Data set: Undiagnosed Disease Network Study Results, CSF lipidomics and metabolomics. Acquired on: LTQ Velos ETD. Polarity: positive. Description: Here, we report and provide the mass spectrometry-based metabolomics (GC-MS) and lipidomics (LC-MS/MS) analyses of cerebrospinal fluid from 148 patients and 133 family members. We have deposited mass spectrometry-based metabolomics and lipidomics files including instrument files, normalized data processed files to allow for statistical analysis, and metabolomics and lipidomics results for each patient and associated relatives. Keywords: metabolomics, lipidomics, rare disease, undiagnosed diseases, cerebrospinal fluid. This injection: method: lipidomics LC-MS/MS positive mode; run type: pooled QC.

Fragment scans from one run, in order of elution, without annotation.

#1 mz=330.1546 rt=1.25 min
145.1173	12
186.0467	25
238.3002	3
258.1331	7
272.0802	4
293.9481	5
295.1819	3
312.2763	6
313.1009	6
330.1583	100

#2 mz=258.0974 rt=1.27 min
111.0017	12
195.1476	13
196.0375	14
200.1552	27
214.9717	11
215.9675	20
222.0565	29
222.8979	11
240.0667	59
241.1802	100

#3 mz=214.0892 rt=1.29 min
156.0281	12
157.0383	25
158.0860	33
173.0643	34
178.1398	56
178.9139	7
184.1128	12
186.0001	17
196.2255	73
197.1162	100

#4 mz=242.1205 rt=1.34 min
81.0452	17
178.1908	15
182.1553	94
183.0031	13
197.9045	22
204.1228	17
207.7787	15
214.0256	20
224.1508	100
225.1794	42

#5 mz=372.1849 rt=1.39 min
186.0474	22
187.2172	7
308.9683	4
314.0673	6
334.1512	4
336.0125	6
337.1899	5
354.2464	10
355.2255	20
372.1858	100

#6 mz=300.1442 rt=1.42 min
106.0846	15
152.0402	14
168.0307	12
190.1584	9
232.1811	8
240.1800	8
242.2830	15
258.1633	9
282.1989	99
283.1722	100

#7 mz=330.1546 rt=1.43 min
145.1541	39
186.0024	100
206.9779	9
258.1391	20
268.2210	9
270.3381	12
272.1384	13
293.9691	8
312.2817	21
313.2245	19

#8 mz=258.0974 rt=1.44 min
173.0619	20
186.1176	42
198.0575	44
201.0473	35
214.0735	41
216.9611	37
238.9970	22
240.0628	90
241.1217	100
241.9388	24

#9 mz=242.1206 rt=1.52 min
81.0784	14
128.0741	8
157.0163	19
166.0061	12
182.1338	100
183.2289	38
196.1497	44
198.0009	27
200.0899	19
224.1589	43

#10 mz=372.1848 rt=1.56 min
148.1877	18
159.1647	26
186.0399	64
187.1804	29
313.0786	20
314.9388	18
336.9379	27
354.1022	46
355.1865	100
356.1487	25

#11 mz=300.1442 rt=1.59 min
167.9350	14
226.0881	10
237.1937	6
240.0859	14
240.9842	6
257.9829	6
271.0453	8
272.2697	6
282.1756	29
283.1279	100

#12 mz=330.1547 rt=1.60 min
145.0689	19
186.1157	100
207.1560	7
258.1605	18
270.9059	6
272.0970	10
294.2083	6
311.3075	12
312.2527	17
313.1638	13

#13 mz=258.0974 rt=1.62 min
156.9994	11
179.1679	13
198.2120	21
199.1085	16
200.0168	21
216.9910	38
220.0373	11
221.8925	10
240.0603	100
241.2149	86

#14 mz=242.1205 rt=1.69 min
81.0038	23
150.1735	21
153.0866	19
182.0412	100
183.0825	64
184.0226	33
196.2238	40
197.9398	61
200.1343	26
214.2322	25

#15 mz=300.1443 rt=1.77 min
106.0473	17
130.0189	11
153.9984	9
167.9731	10
186.1004	11
242.1178	28
244.2347	19
255.2440	9
282.0699	100
283.2145	77

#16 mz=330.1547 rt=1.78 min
145.0597	29
186.0695	100
256.1723	12
258.1495	11
270.0792	8
293.9222	12
295.1562	11
311.2609	16
312.2589	23
313.1620	11

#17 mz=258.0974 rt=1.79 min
183.1727	14
186.0118	23
198.1921	32
201.1537	15
216.9012	27
226.0704	14
228.1680	14
239.1358	20
240.1280	100
241.1678	53

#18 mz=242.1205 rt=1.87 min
81.0516	19
169.0419	11
170.1932	24
182.1234	33
183.0385	49
197.8174	13
199.2545	15
214.0862	19
224.2426	100
225.0776	20

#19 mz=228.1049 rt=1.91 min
164.0999	22
164.8803	17
168.0648	31
169.1467	51
175.1870	44
184.1742	16
192.2030	32
193.2243	97
210.0682	95
211.1221	100

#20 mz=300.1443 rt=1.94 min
109.1133	13
158.1887	13
168.0998	27
215.0082	17
226.2243	12
240.9658	43
243.2409	20
265.1741	21
282.2724	100
283.1353	97

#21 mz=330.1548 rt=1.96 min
145.1541	33
186.0558	100
238.2013	20
255.2079	19
270.1046	22
272.1513	31
294.0436	24
311.2698	31
312.2588	42
313.3176	22

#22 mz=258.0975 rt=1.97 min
183.1500	23
197.9576	34
201.2030	19
202.1354	14
215.8860	13
216.9620	24
223.1148	24
240.1606	100
241.0806	62
241.9174	17

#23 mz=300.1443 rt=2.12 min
156.1334	23
168.2005	15
180.9415	13
185.9487	24
231.8028	13
258.2550	32
258.9171	17
282.1411	80
283.1615	100
284.1309	14

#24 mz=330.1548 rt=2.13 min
145.1136	48
185.9985	100
186.9769	9
238.2922	10
258.0414	26
270.1516	13
293.9520	13
311.2897	30
312.2296	37
313.1324	21

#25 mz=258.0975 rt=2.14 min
153.1789	38
168.1516	34
197.2122	63
198.0505	66
199.0980	50
214.1642	36
217.0882	53
223.1678	36
238.9706	100
241.2499	87

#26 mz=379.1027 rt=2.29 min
306.9746	30
320.9925	100
333.0278	12
361.0451	31

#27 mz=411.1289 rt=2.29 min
117.0256	4
127.0154	29
179.0469	5
197.0573	12
227.0679	100
353.0775	15

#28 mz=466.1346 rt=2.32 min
114.0660	100
127.0154	18
197.0573	9
227.0679	58
353.0760	7

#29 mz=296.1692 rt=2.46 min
193.1310	15
236.1369	79
296.1691	100

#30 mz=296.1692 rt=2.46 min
193.2376	6
221.1198	12
236.0541	100
237.2076	5
279.1188	13

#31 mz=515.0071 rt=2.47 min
104.9920	33
186.9953	100
268.9984	49

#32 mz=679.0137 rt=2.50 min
104.9919	12
186.9952	49
268.9982	100

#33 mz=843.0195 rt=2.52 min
514.9690	24
596.9599	7
678.9528	100
760.9321	39

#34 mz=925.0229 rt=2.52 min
514.9810	6
596.9293	14
678.9716	13
759.4652	5
760.9261	100
842.1803	9
842.9686	76

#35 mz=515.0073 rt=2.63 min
104.9921	33
186.9955	100
268.9986	47

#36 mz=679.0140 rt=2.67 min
104.9919	11
186.9953	50
268.9983	100

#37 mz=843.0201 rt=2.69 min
514.8955	28
596.9604	8
678.3091	12
679.0117	100
760.9357	47

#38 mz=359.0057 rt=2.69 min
128.9537	4
159.9962	2
198.8590	2
233.0928	3
240.1045	1
245.2184	1
276.0740	11
277.0782	3
294.0851	3
359.0058	100

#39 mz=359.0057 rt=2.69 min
195.0327	20
233.1393	16
259.0785	16
271.1985	40
276.1321	62
277.0518	100
299.1620	21
323.2198	16
341.2412	81
342.1779	18

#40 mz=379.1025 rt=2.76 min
238.1786	13
253.1317	7
279.1698	5
297.0890	17
311.0464	6
318.2253	5
319.1770	11
321.0321	100
335.1319	7
361.2738	14

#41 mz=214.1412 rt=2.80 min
124.9872	7
126.1339	9
138.1796	9
150.0308	7
161.0711	7
171.1631	100
179.2042	9
186.1514	16
196.1537	51
197.2142	63

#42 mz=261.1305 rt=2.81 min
133.0652	13
139.0475	14
178.8818	14
185.1758	18
197.1736	10
216.9889	11
225.2582	18
233.2181	25
243.0464	100
244.1195	36

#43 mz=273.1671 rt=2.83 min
133.1119	5
171.1024	4
185.1106	18
186.1440	66
200.0915	4
245.0689	100
255.1891	17
256.1742	7

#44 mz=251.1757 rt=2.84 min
59.0062	32
86.1185	58
117.0545	74
130.0691	100
135.0366	9
175.0980	56
193.1089	11
233.1333	30

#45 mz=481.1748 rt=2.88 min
181.0260	23
189.0310	13
195.0417	20
245.0938	33
313.1199	4
369.0500	11
369.1820	4
425.1121	100
481.1749	26

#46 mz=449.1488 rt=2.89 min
260.9925	8
337.0237	58
393.0864	100
449.1462	10

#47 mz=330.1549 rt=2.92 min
145.1479	9
186.0977	35
229.1668	14
256.2760	7
294.2761	55
295.1962	11
298.1797	6
311.3532	16
312.2448	100
313.1965	27

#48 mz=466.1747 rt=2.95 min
337.0236	22
393.0862	100
449.1465	8

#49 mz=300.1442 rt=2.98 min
99.0345	6
123.1641	5
227.1805	8
232.1998	12
239.9748	13
264.1631	6
265.3257	13
268.2320	13
282.2390	55
283.1706	100

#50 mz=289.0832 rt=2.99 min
112.9801	57
131.1620	4
147.0825	32
159.0664	100
177.0847	22
271.1260	9

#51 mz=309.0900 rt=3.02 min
117.0517	53
171.0924	16
175.1036	72
176.0941	21
193.1534	17
233.0949	24
251.2555	24
290.2101	22
291.1480	100
292.1656	34

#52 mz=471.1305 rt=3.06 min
345.1274	12
381.3302	7
410.3455	9
411.2215	16
412.3415	8
413.3072	16
435.2852	15
452.3139	8
453.3337	100
454.3273	36

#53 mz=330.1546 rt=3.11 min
145.1253	17
186.0740	51
258.2035	11
270.2283	13
277.2048	20
294.1906	100
295.2079	16
311.2658	25
312.2043	95
313.2945	38

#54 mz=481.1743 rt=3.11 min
181.0262	21
189.0312	10
245.0939	37
369.0504	9
425.1124	100
481.1753	36

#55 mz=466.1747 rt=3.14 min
337.0240	21
393.0863	100
449.1485	10

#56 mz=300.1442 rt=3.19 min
225.1498	8
237.2378	12
255.2091	11
265.0999	8
266.1792	12
268.2033	13
272.1591	16
281.3288	14
282.2654	88
283.1416	100

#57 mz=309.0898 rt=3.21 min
129.0863	13
171.1515	12
176.1317	24
218.1711	25
219.0869	8
273.1418	13
277.2725	8
290.1547	23
291.1848	100
292.1427	37

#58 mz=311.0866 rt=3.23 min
275.1617	10
292.1748	29
293.1696	100
294.1298	9

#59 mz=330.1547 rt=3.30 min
172.1101	12
184.1145	12
186.0610	29
216.1388	13
276.2928	10
277.1757	15
294.1870	100
311.3083	14
312.2079	44
313.2471	21

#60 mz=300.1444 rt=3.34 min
86.0808	14
121.0069	11
215.0915	9
223.0142	9
241.2075	12
246.1792	9
257.2758	9
268.0226	19
282.1956	61
283.1615	100

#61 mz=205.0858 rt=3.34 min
135.1167	78
145.1002	61
149.1328	100
163.1122	54
187.1480	89

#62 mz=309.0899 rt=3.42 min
129.0970	10
171.2193	16
176.0804	21
177.1870	9
218.1971	13
219.1798	7
273.2526	9
290.2505	7
291.1631	100
292.1666	70

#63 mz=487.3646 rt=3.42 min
102.0911	25
103.0944	6
184.1696	26
185.1731	19
302.1961	6
303.1998	10
346.2414	5
386.2726	7
387.2756	3
487.3640	100

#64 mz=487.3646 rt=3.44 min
102.0638	5
184.1664	100
185.1064	79
186.0998	10
302.1544	18
303.1278	25
304.1732	4
385.1976	9
386.2255	30
387.2403	9

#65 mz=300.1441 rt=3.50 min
168.0753	7
199.1141	10
226.2094	11
241.1409	12
254.2987	13
255.1946	6
264.2494	16
268.3121	8
282.2029	100
283.2005	93

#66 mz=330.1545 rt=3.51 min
158.0182	12
172.0867	17
184.0634	14
186.0246	25
202.1909	19
277.2253	15
294.2170	100
295.1770	12
312.2214	30
313.1668	28

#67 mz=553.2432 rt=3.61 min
100.9092	5
113.9108	6
195.0426	16
208.0314	5
276.3302	6
282.0662	6
385.4494	6
439.1282	61
481.9438	5
495.1909	100

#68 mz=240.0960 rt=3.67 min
181.0722	4
209.0023	32
221.0687	14
222.0409	100
223.1512	7

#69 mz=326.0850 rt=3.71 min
165.1149	9
266.1638	10
267.1318	13
280.1391	10
282.2488	9
283.1174	9
290.2814	19
291.2834	10
308.2928	100
309.3140	56

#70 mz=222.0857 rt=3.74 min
127.1403	33
132.1595	34
133.0958	9
162.0554	24
178.2243	9
181.0804	41
186.9161	33
191.1329	31
203.0721	21
204.2142	100

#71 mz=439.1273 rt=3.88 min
127.0154	8
165.0311	12
179.0469	8
189.0311	6
195.0417	98
227.0469	8
283.1093	11
313.1198	100
383.0659	6
439.1282	74

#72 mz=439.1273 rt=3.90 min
195.0430	75
283.1457	7
313.1526	100
383.0488	36

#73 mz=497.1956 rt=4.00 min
181.0260	24
195.0417	60
196.0451	29
197.0462	24
314.1233	27
370.1858	47
371.1883	55
440.1316	70
441.1335	100
497.1965	87

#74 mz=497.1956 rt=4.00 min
370.1603	10
371.1587	6
439.3344	27
440.1774	100
441.0604	85

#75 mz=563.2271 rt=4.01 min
195.0417	36
313.1201	7
369.1824	20
439.1281	79
495.1908	100

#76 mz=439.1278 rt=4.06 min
195.0241	80
283.0671	8
313.0750	100
383.0311	39

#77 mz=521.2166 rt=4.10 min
211.2416	19
219.1562	25
237.2523	29
391.7239	19
463.2060	25
476.9427	19
485.0506	48
502.2651	20
503.1293	77
504.2127	100

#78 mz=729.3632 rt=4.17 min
96.9433	5
120.0857	5
202.9935	4
235.1804	100
236.1356	7
488.7284	5
505.9600	5
507.4228	5
517.1722	17
600.8071	5

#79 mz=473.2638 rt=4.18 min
228.0628	25
301.1769	24
372.2232	30
387.9993	31
415.1245	100
429.1458	59
437.3257	42
454.2297	23
455.1629	91
456.2435	37

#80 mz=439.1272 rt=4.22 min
127.0154	8
165.0310	10
179.0467	8
189.0310	6
195.0416	89
227.0467	8
283.1091	11
313.1197	100
383.0654	6
439.1281	70

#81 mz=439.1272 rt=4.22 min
195.0269	71
283.1064	7
313.0980	100
383.0414	36
439.1269	20

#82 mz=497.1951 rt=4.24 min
181.0260	28
195.0417	71
196.0450	33
197.0461	24
314.1234	32
370.1857	61
371.1882	49
440.1316	87
441.1335	100
497.1964	80

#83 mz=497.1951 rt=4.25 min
370.1794	10
371.1676	5
439.1488	21
440.1541	100
441.0512	65

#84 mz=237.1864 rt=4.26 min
86.1055	100
87.0838	56

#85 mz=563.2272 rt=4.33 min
195.0417	34
313.1195	6
369.1825	19
439.1281	77
495.1908	100

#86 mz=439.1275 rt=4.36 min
195.0446	66
283.1483	8
313.1077	100
383.0443	32

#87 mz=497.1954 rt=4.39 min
181.0259	26
195.0417	75
196.0451	33
197.0461	23
314.1234	34
370.1856	60
371.1883	51
440.1316	91
441.1335	100
497.1966	77

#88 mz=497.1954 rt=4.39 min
195.0350	4
370.1691	10
371.1509	6
439.2149	22
440.1758	100
441.0730	79

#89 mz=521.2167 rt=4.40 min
251.2289	32
303.2345	33
310.2907	37
409.1413	34
461.2828	64
464.9656	31
483.4011	31
503.4015	100
504.3097	92
504.9587	30

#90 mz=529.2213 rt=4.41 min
127.0154	41
227.0679	72
228.0712	47
229.0724	46
245.0938	20
246.0968	16
401.2085	26
402.2116	25
403.2145	100
529.2228	19

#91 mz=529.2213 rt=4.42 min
126.9869	6
227.0565	44
228.0387	25
229.0314	18
401.1833	29
402.2136	58
403.1745	100
473.1401	6

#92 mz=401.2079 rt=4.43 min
188.9713	31
241.0503	9
245.0423	100
301.1044	4
345.1612	5

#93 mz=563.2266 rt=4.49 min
195.0418	45
313.1199	6
369.1828	15
439.1285	84
495.1913	100

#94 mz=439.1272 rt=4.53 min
127.0154	5
165.0311	12
189.0311	6
195.0417	100
227.0469	5
245.0936	6
283.1092	7
313.1198	71
383.0655	7
439.1282	62

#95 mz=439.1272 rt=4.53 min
164.9866	5
194.9586	100
283.0379	6
313.0940	96
382.9734	44
439.1303	23

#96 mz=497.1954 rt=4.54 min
181.0260	23
195.0418	64
196.0452	30
314.1235	30
315.1259	22
370.1859	51
371.1884	52
440.1317	79
441.1337	100
497.1968	81

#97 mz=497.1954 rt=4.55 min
370.1713	10
371.1381	7
439.2165	21
440.1691	100
441.0600	88

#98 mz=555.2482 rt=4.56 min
255.0756	13
429.1725	25
495.1949	37
496.1929	100
497.1600	80
527.1237	6
537.3026	4

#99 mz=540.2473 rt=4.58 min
195.0418	25
313.1199	8
369.1825	23
439.1283	66
495.1910	100

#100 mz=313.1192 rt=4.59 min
83.0425	39
175.0953	27
181.0730	22
226.9902	5
239.0934	6
256.9665	100
294.1602	8
295.2521	18
296.2070	5
313.1228	73
